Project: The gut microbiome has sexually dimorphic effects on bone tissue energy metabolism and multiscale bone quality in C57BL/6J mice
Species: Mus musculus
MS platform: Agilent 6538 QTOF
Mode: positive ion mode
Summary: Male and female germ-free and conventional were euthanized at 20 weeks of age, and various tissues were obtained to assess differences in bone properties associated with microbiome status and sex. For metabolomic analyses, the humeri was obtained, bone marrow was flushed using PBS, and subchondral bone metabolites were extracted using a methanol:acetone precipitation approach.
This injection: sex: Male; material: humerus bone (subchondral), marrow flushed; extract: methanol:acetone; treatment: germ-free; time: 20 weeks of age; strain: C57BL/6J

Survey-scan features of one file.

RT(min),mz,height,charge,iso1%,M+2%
15.69,132.063,1.4e3,-,-,-
15.69,126.062,9.6e2,-,-,-
15.71,118.907,1.2e3,-,-,-
15.71,201.883,1.2e3,-,-,-
15.71,109.987,9.1e2,-,-,-
15.74,137.962,2.5e3,-,-,-
15.74,126.997,1.4e3,-,-,-
15.74,193.991,1.2e3,-,-,-
15.74,164.992,1.1e3,-,-,-
15.76,141.957,1.5e3,-,-,-
15.78,148.906,1.0e3,-,-,-
15.80,305.148,1.6e3,-,-,-
15.83,285.271,2.6e3,-,-,-
15.83,305.154,1.6e3,-,-,-
15.83,301.134,1.5e3,-,-,-
15.83,100.074,1.5e3,-,-,-
15.83,195.909,9.2e2,-,-,-
15.85,143.991,1.4e3,-,-,-
15.87,125.984,2.0e3,-,-,-
15.87,111.940,1.4e3,-,-,-
15.87,148.110,1.1e3,-,-,-
15.89,300.910,1.0e3,-,-,-
15.94,138.101,5.1e3,-,-,-
15.94,137.106,2.7e3,-,-,-
15.96,120.964,2.4e3,-,-,-
15.96,141.953,2.4e3,-,-,-
15.96,126.957,1.5e3,-,-,-
15.99,120.968,1.9e3,-,-,-
15.99,128.948,8.4e2,-,-,-
16.03,130.998,1.7e3,-,-,-
16.03,215.119,8.8e2,-,-,-
16.05,114.951,1.9e3,-,-,-
16.05,117.931,1.2e3,-,-,-
16.05,109.987,1.0e3,-,-,-
16.05,256.902,8.6e2,-,-,-
16.08,245.095,1.4e3,-,-,-
16.08,291.187,8.5e2,-,-,-
16.12,305.154,1.4e3,-,-,-
16.12,162.916,1.1e3,-,-,-
16.12,158.946,1.0e3,-,-,-
16.12,212.140,1.0e3,-,-,-
16.14,220.927,1.4e3,-,-,-
16.14,319.219,7.4e2,-,-,-
16.17,100.074,1.5e3,-,-,-
16.17,300.910,1.3e3,-,-,-
16.19,118.907,1.4e3,-,-,-
16.19,152.115,1.2e3,-,-,-
16.19,259.108,1.0e3,-,-,-
16.21,102.053,1.5e3,-,-,-
16.21,102.937,1.4e3,-,-,-
16.21,218.915,1.1e3,-,-,-
16.24,220.932,1.9e3,-,-,-
16.24,120.078,1.7e3,-,-,-
16.24,132.099,1.6e3,-,-,-
16.24,109.099,1.2e3,-,-,-
16.24,121.968,1.0e3,-,-,-
16.26,110.945,1.7e3,-,-,-
16.26,132.899,1.5e3,-,-,-
16.26,250.174,1.1e3,-,-,-
16.28,381.291,1.4e3,-,-,-
16.28,168.951,1.3e3,-,-,-
16.28,164.992,1.1e3,-,-,-
16.28,123.135,1.0e3,-,-,-
16.30,141.957,2.0e3,-,-,-
16.30,1559.909,1.2e3,-,-,-
16.30,212.140,1.2e3,-,-,-
16.33,161.977,1.7e3,-,-,-
16.33,162.916,1.2e3,-,-,-
16.33,160.176,1.2e3,-,-,-
16.35,114.951,2.0e3,-,-,-
16.35,124.148,7.5e2,-,-,-
16.37,158.972,2.1e3,-,-,-
16.37,137.106,2.0e3,-,-,-
16.37,126.961,1.8e3,-,-,-
16.39,138.097,6.1e3,-,-,-
16.39,158.959,1.5e3,-,-,-
16.42,148.110,1.3e3,-,-,-
16.42,250.174,1.0e3,-,-,-
16.44,134.093,1.3e3,-,-,-
16.44,319.219,9.1e2,-,-,-
16.46,160.176,1.2e3,-,-,-
16.46,111.940,1.2e3,-,-,-
16.46,259.108,8.0e2,-,-,-
16.51,217.103,3.5e3,-,-,-
16.51,114.955,1.4e3,-,-,-
16.51,124.152,7.5e2,-,-,-
16.53,137.962,2.7e3,-,-,-
16.53,201.883,1.0e3,-,-,-
16.53,109.987,8.9e2,-,-,-
16.55,294.896,2.1e3,-,-,-
16.55,105.068,1.4e3,-,-,-
16.55,266.954,1.0e3,-,-,-
16.58,220.927,1.4e3,-,-,-
16.58,138.961,1.2e3,-,-,-
16.60,102.951,1.6e3,-,-,-
16.60,139.002,1.1e3,-,-,-
16.62,107.006,3.4e3,-,-,-
16.62,290.938,9.1e2,-,-,-
16.62,218.910,9.1e2,-,-,-
16.64,110.970,7.7e2,-,-,-
16.67,124.963,3.1e3,-,-,-
16.67,244.910,2.5e3,-,-,-
16.67,226.901,2.0e3,-,-,-
16.67,120.949,1.2e3,-,-,-
16.67,305.239,1.0e3,-,-,-
16.69,118.907,1.7e3,-,-,-
16.69,1521.951,1.2e3,-,-,-
16.71,239.234,1.2e3,-,-,-
16.71,102.127,1.1e3,-,-,-
16.71,132.899,1.0e3,-,-,-
16.71,162.123,9.1e2,-,-,-
16.73,342.231,1.3e3,-,-,-
16.73,149.901,1.0e3,-,-,-
16.73,347.125,8.6e2,-,-,-
16.76,217.097,4.3e3,-,-,-
16.76,100.939,2.3e3,-,-,-
16.76,126.997,1.3e3,-,-,-
16.78,137.958,2.3e3,-,-,-
16.80,120.968,3.0e3,-,-,-
16.80,105.940,1.7e3,-,-,-
16.80,162.916,1.3e3,-,-,-
16.80,381.291,1.1e3,-,-,-
16.83,305.148,1.6e3,-,-,-
16.83,224.909,1.0e3,-,-,-
16.83,178.024,1.0e3,-,-,-
16.85,244.910,2.3e3,-,-,-
16.85,114.914,1.4e3,-,-,-
16.85,297.164,1.3e3,-,-,-
16.85,420.839,1.1e3,-,-,-
16.85,125.960,9.2e2,-,-,-
16.87,138.101,4.2e3,-,-,-
16.87,1543.931,7.2e2,-,-,-
16.89,137.106,2.1e3,-,-,-
16.89,114.955,1.6e3,-,-,-
16.89,112.046,1.1e3,-,-,-
16.92,240.953,1.8e3,-,-,-
16.92,120.078,1.4e3,-,-,-
16.96,231.905,1.8e3,-,-,-
16.98,152.115,1.1e3,-,-,-
17.01,133.004,1.2e3,-,-,-
17.03,288.918,1.4e3,-,-,-
17.03,342.231,9.9e2,-,-,-
17.05,193.972,1.1e3,-,-,-
17.08,114.088,1.1e3,-,-,-
17.10,353.256,2.4e3,-,-,-
17.10,220.932,1.7e3,-,-,-
17.10,297.164,1.3e3,-,-,-
17.14,285.271,1.9e3,-,-,-
17.14,240.953,1.7e3,-,-,-
17.17,126.961,1.6e3,-,-,-
17.17,134.988,1.3e3,-,-,-
17.17,425.210,1.2e3,-,-,-
17.17,105.008,1.2e3,-,-,-
17.21,198.909,1.8e3,-,-,-
17.21,270.912,1.5e3,-,-,-
17.21,305.148,1.4e3,-,-,-
17.21,245.095,1.2e3,-,-,-
17.23,124.963,2.7e3,-,-,-
17.23,383.201,7.8e2,-,-,-
17.26,143.995,1.9e3,-,-,-
17.26,102.951,1.5e3,-,-,-
17.26,110.956,1.4e3,-,-,-
17.26,381.291,1.3e3,-,-,-
17.28,138.097,4.0e3,-,-,-
17.28,174.148,2.0e3,-,-,-
17.28,118.907,1.6e3,-,-,-
17.28,218.915,1.4e3,-,-,-
17.28,354.263,9.6e2,-,-,-
17.30,178.024,1.5e3,-,-,-
17.30,150.912,1.1e3,-,-,-
17.32,102.007,1.0e3,-,-,-
17.32,320.893,8.6e2,-,-,-
17.35,198.905,1.3e3,-,-,-
17.35,204.884,1.1e3,-,-,-
17.37,168.951,2.3e3,-,-,-
17.37,123.135,9.4e2,-,-,-
17.39,141.957,3.9e3,-,-,-
17.39,158.972,2.8e3,-,-,-
17.39,132.936,1.1e3,-,-,-
17.42,120.964,3.9e3,-,-,-
17.42,120.078,1.5e3,-,-,-
17.42,130.978,1.4e3,-,-,-
17.42,305.239,1.1e3,-,-,-
17.42,1543.936,9.7e2,-,-,-
17.44,126.062,1.5e3,-,-,-
17.46,301.134,1.8e3,-,-,-
17.46,243.936,1.4e3,-,-,-
17.46,342.231,9.2e2,-,-,-
17.48,114.955,2.0e3,-,-,-
17.48,118.991,1.4e3,-,-,-
17.48,105.008,1.4e3,-,-,-
17.51,239.234,1.6e3,-,-,-
17.53,112.987,1.2e3,-,-,-
17.53,145.925,9.3e2,-,-,-
17.55,217.103,3.9e3,-,-,-
17.55,140.981,1.3e3,-,-,-
17.55,110.056,1.2e3,-,-,-
17.57,132.063,2.1e3,-,-,-
17.57,149.935,1.0e3,-,-,-
17.57,319.219,8.8e2,-,-,-
